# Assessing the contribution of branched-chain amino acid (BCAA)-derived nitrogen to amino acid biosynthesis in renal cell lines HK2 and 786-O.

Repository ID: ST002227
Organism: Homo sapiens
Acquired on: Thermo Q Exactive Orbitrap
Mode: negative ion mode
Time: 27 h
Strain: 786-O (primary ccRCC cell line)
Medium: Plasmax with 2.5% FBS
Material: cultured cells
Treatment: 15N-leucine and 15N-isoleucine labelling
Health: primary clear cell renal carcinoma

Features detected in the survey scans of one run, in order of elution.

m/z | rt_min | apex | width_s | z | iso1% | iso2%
257.922 | 17.56 | 2.7e5 | 9 | - | - | -
363.886 | 17.56 | 2.3e5 | 13 | - | - | -
290.932 | 17.56 | 2.3e5 | 10 | - | - | -
372.892 | 17.56 | 2.2e5 | 17 | - | - | -
652.815 | 17.56 | 2.0e5 | 6 | - | - | -
169.968 | 17.56 | 1.2e5 | 15 | - | - | -
345.379 | 17.56 | 1.2e5 | 14 | - | - | -
184.993 | 17.56 | 9.7e4 | 24 | - | - | -
693.760 | 17.58 | 7.6e5 | 9 | - | - | -
673.765 | 17.58 | 7.3e5 | 9 | - | - | -
186.972 | 17.58 | 6.4e5 | 21 | - | - | -
162.938 | 17.58 | 5.8e5 | 16 | - | - | -
188.930 | 17.58 | 5.6e5 | 17 | - | - | -
228.895 | 17.58 | 5.1e5 | 10 | - | - | -
726.746 | 17.58 | 4.9e5 | 9 | - | - | -
294.889 | 17.58 | 4.6e5 | 14 | - | - | -
162.980 | 17.58 | 4.2e5 | 10 | - | - | -
188.932 | 17.58 | 4.1e5 | 19 | - | - | -
100.975 | 17.58 | 3.9e5 | 13 | - | - | -
662.772 | 17.58 | 3.7e5 | 8 | - | - | -
228.965 | 17.58 | 3.3e5 | 8 | - | - | -
100.995 | 17.58 | 3.2e5 | 13 | - | - | -
100.982 | 17.58 | 3.0e5 | 8 | - | - | -
208.954 | 17.58 | 3.0e5 | 18 | - | - | -
381.879 | 17.58 | 2.6e5 | 15 | - | - | -
188.911 | 17.58 | 2.5e5 | 12 | - | - | -
399.883 | 17.58 | 2.4e5 | 9 | - | - | -
286.890 | 17.58 | 2.3e5 | 15 | - | - | -
297.914 | 17.58 | 2.3e5 | 14 | - | - | -
134.973 | 17.58 | 2.1e5 | 9 | - | - | -
142.982 | 17.58 | 2.1e5 | 14 | - | - | -
323.905 | 17.58 | 2.0e5 | 8 | - | - | -
188.964 | 17.58 | 1.8e5 | 10 | - | - | -
334.955 | 17.58 | 1.7e5 | 9 | - | - | -
122.953 | 17.58 | 1.4e5 | 20 | - | - | -
321.914 | 17.58 | 1.2e5 | 14 | - | - | -
122.981 | 17.58 | 1.1e5 | 22 | - | - | -
166.978 | 17.58 | 8.7e4 | 21 | - | - | -
620.783 | 17.60 | 9.1e5 | 9 | - | - | -
567.800 | 17.60 | 7.4e5 | 10 | - | - | -
640.778 | 17.60 | 6.5e5 | 9 | - | - | -
461.836 | 17.60 | 6.2e5 | 10 | - | - | -
180.960 | 17.60 | 2.8e5 | 18 | - | - | -
166.949 | 17.60 | 2.5e5 | 22 | - | - | -
418.857 | 17.60 | 2.2e5 | 14 | - | - | -
180.926 | 17.60 | 1.7e5 | 18 | - | - | -
668.762 | 17.62 | 8.1e5 | 10 | - | - | -
302.890 | 17.62 | 6.0e5 | 12 | - | - | -
465.834 | 17.62 | 5.3e5 | 9 | - | - | -
312.894 | 17.62 | 3.9e5 | 19 | - | - | -
376.370 | 17.62 | 3.8e5 | 9 | - | - | -
162.982 | 17.62 | 3.8e5 | 19 | - | - | -
505.826 | 17.62 | 3.6e5 | 4 | - | - | -
409.356 | 17.62 | 3.5e5 | 10 | - | - | -
587.796 | 17.62 | 3.5e5 | 10 | - | - | -
162.940 | 17.62 | 3.1e5 | 7 | - | - | -
162.969 | 17.62 | 3.0e5 | 18 | - | - | -
746.743 | 17.62 | 2.9e5 | 6 | - | - | -
228.898 | 17.62 | 2.8e5 | 4 | - | - | -
100.996 | 17.62 | 2.7e5 | 26 | - | - | -
306.921 | 17.62 | 2.6e5 | 20 | - | - | -
82.974 | 17.62 | 2.5e5 | 6 | - | - | -
498.844 | 17.62 | 2.4e5 | 10 | - | - | -
191.950 | 17.62 | 2.3e5 | 5 | - | - | -
712.752 | 17.62 | 2.1e5 | 12 | - | - | -
359.870 | 17.64 | 7.6e5 | 12 | - | - | -
606.789 | 17.64 | 6.4e5 | 9 | - | - | -
469.823 | 17.64 | 4.6e5 | 8 | - | - | -
648.765 | 17.64 | 4.1e5 | 5 | - | - | -
100.990 | 17.64 | 4.1e5 | 5 | - | - | -
356.374 | 17.64 | 3.6e5 | 12 | - | - | -
575.787 | 17.64 | 3.5e5 | 4 | - | - | -
681.751 | 17.64 | 2.3e5 | 9 | - | - | -
372.860 | 17.64 | 2.2e5 | 8 | - | - | -
306.897 | 17.64 | 2.2e5 | 12 | - | - | -
484.830 | 17.64 | 2.1e5 | 10 | - | - | -
284.898 | 17.66 | 8.6e5 | 14 | - | - | -
272.901 | 17.66 | 5.1e5 | 16 | - | - | -
684.736 | 17.66 | 4.4e5 | 9 | - | - | -
378.864 | 17.66 | 4.2e5 | 10 | - | - | -
432.872 | 17.66 | 3.1e5 | 9 | - | - | -
636.757 | 17.66 | 2.9e5 | 8 | - | - | -
405.847 | 17.66 | 2.6e5 | 8 | - | - | -
670.759 | 17.66 | 2.0e5 | 17 | - | - | -
584.805 | 17.66 | 1.9e5 | 7 | - | - | -
417.343 | 17.66 | 1.4e5 | 5 | - | - | -
114.936 | 17.66 | 8.8e4 | 9 | - | - | -
394.860 | 17.69 | 9.1e5 | 13 | - | - | -
372.877 | 17.69 | 8.4e5 | 14 | - | - | -
383.856 | 17.69 | 7.4e5 | 10 | 1 | 28 | -
293.898 | 17.69 | 7.3e5 | 14 | - | - | -
424.829 | 17.69 | 6.8e5 | 9 | 1 | 26 | -
326.909 | 17.69 | 4.6e5 | 10 | - | - | -
286.916 | 17.69 | 4.6e5 | 14 | - | - | -
622.761 | 17.69 | 4.0e5 | 9 | - | - | -
253.906 | 17.69 | 3.9e5 | 12 | - | - | -
392.880 | 17.69 | 3.9e5 | 12 | - | - | -
202.940 | 17.69 | 3.6e5 | 21 | - | - | -
540.778 | 17.69 | 2.9e5 | 9 | - | - | -
477.810 | 17.69 | 2.3e5 | 8 | - | - | -
450.817 | 17.69 | 2.3e5 | 14 | - | - | -
413.834 | 17.69 | 1.7e5 | 9 | - | - | -
728.725 | 17.69 | 1.4e5 | 6 | - | - | -
578.772 | 17.71 | 1.0e6 | 12 | - | - | -
410.835 | 17.71 | 6.1e5 | 10 | - | - | -
456.859 | 17.71 | 5.2e5 | 13 | - | - | -
206.928 | 17.71 | 4.9e5 | 14 | - | - | -
660.717 | 17.71 | 4.3e5 | 12 | - | - | -
580.770 | 17.71 | 2.3e5 | 5 | - | - | -
375.844 | 17.71 | 2.2e5 | 12 | - | - | -
180.957 | 17.71 | 2.2e5 | 25 | - | - | -
638.735 | 17.71 | 2.1e5 | 10 | - | - | -
102.064 | 17.71 | 2.0e5 | 7 | - | - | -
700.710 | 17.71 | 1.5e5 | 5 | - | - | -
603.770 | 17.71 | 1.5e5 | 9 | - | - | -
452.818 | 17.71 | 1.2e5 | 9 | - | - | -
304.860 | 17.71 | 1.1e5 | 22 | - | - | -
266.913 | 17.73 | 7.5e5 | 14 | - | - | -
554.753 | 17.73 | 6.8e5 | 10 | - | - | -
388.852 | 17.73 | 5.5e5 | 13 | - | - | -
488.782 | 17.73 | 5.4e5 | 10 | - | - | -
532.772 | 17.73 | 4.3e5 | 12 | - | - | -
187.934 | 17.73 | 3.8e5 | 18 | - | - | -
244.931 | 17.73 | 3.2e5 | 21 | - | - | -
594.746 | 17.73 | 2.9e5 | 10 | - | - | -
220.944 | 17.73 | 2.8e5 | 18 | - | - | -
472.833 | 17.73 | 2.4e5 | 10 | - | - | -
426.808 | 17.73 | 2.4e5 | 10 | - | - | -
198.962 | 17.73 | 2.3e5 | 10 | - | - | -
391.842 | 17.73 | 2.2e5 | 8 | - | - | -
344.823 | 17.73 | 2.2e5 | 10 | - | - | -
309.872 | 17.73 | 2.0e5 | 10 | - | - | -
184.946 | 17.73 | 1.9e5 | 16 | - | - | -
218.926 | 17.73 | 1.7e5 | 12 | - | - | -
288.874 | 17.73 | 1.5e5 | 10 | - | - | -
224.921 | 17.73 | 1.3e5 | 14 | - | - | -
342.882 | 17.73 | 1.2e5 | 8 | - | - | -
611.757 | 17.73 | 1.1e5 | 5 | - | - | -
382.817 | 17.75 | 9.8e5 | 12 | - | - | -
194.907 | 17.75 | 5.7e5 | 14 | - | - | -
344.862 | 17.75 | 3.8e5 | 12 | - | - | -
371.846 | 17.75 | 3.6e5 | 10 | - | - | -
344.852 | 17.75 | 3.3e5 | 19 | - | - | -
166.936 | 17.75 | 2.8e5 | 23 | - | - | -
97.984 | 17.75 | 2.5e5 | 18 | - | - | -
518.796 | 17.75 | 2.2e5 | 9 | - | - | -
278.851 | 17.75 | 1.9e5 | 12 | - | - | -
384.815 | 17.75 | 1.8e5 | 12 | - | - | -
676.692 | 17.75 | 1.7e5 | 6 | - | - | -
556.751 | 17.75 | 1.5e5 | 5 | - | - | -
398.791 | 17.75 | 1.3e5 | 12 | - | - | -
481.808 | 17.75 | 1.3e5 | 12 | - | - | -
262.915 | 17.75 | 1.2e5 | 16 | - | - | -
534.770 | 17.75 | 9.9e4 | 7 | - | - | -
346.853 | 17.75 | 9.0e4 | 10 | - | - | -
342.825 | 17.77 | 1.0e6 | 12 | - | - | -
222.885 | 17.77 | 9.7e5 | 14 | - | - | -
282.887 | 17.77 | 4.7e5 | 12 | - | - | -
107.934 | 17.77 | 4.6e5 | 28 | - | - | -
278.881 | 17.77 | 3.5e5 | 16 | - | - | -
450.787 | 17.77 | 3.3e5 | 9 | - | - | -
100.989 | 17.77 | 3.1e5 | 23 | - | - | -
161.957 | 17.77 | 2.6e5 | 17 | - | - | -
119.001 | 17.77 | 2.6e5 | 17 | - | - | -
306.867 | 17.77 | 2.5e5 | 10 | - | - | -
464.763 | 17.77 | 2.5e5 | 12 | - | - | -
404.825 | 17.77 | 2.5e5 | 12 | - | - | -
410.823 | 17.77 | 2.0e5 | 21 | - | - | -
180.952 | 17.77 | 1.9e5 | 26 | - | - | -
570.727 | 17.77 | 1.8e5 | 10 | - | - | -
196.866 | 17.77 | 1.3e5 | 70 | - | - | -
504.756 | 17.77 | 1.3e5 | 10 | - | - | -
548.745 | 17.77 | 1.3e5 | 8 | - | - | -
654.708 | 17.77 | 1.2e5 | 5 | - | - | -
358.799 | 17.77 | 1.1e5 | 9 | - | - | -
174.918 | 17.77 | 1.1e5 | 17 | - | - | -
141.981 | 17.77 | 1.1e5 | 12 | - | - | -
412.832 | 17.77 | 9.5e4 | 9 | - | - | -
616.753 | 17.77 | 9.5e4 | 9 | - | - | -
236.861 | 17.80 | 5.5e5 | 14 | - | - | -
141.973 | 17.80 | 3.5e5 | 18 | - | - | -
216.915 | 17.80 | 2.4e5 | 16 | - | - | -
238.859 | 17.80 | 1.2e5 | 14 | - | - | -
488.807 | 17.80 | 1.1e5 | 9 | - | - | -
198.905 | 17.82 | 9.6e5 | 17 | - | - | -
276.853 | 17.82 | 6.2e5 | 14 | - | - | -
154.915 | 17.82 | 3.7e5 | 14 | - | - | -
320.843 | 17.82 | 3.3e5 | 14 | - | - | -
238.897 | 17.82 | 2.4e5 | 10 | - | - | -
280.882 | 17.82 | 1.6e5 | 12 | - | - | -
269.880 | 17.82 | 1.6e5 | 12 | - | - | -
201.945 | 17.82 | 1.2e5 | 14 | - | - | -
183.965 | 17.82 | 1.1e5 | 14 | - | - | -
100.997 | 17.82 | 9.8e4 | 9 | - | - | -
282.902 | 17.82 | 9.3e4 | 17 | - | - | -
118.957 | 17.84 | 8.2e5 | 14 | - | - | -
260.905 | 17.84 | 1.7e5 | 13 | - | - | -
240.889 | 17.84 | 1.5e5 | 16 | - | - | -
360.827 | 17.84 | 1.4e5 | 13 | - | - | -
158.950 | 17.84 | 1.2e5 | 14 | - | - | -
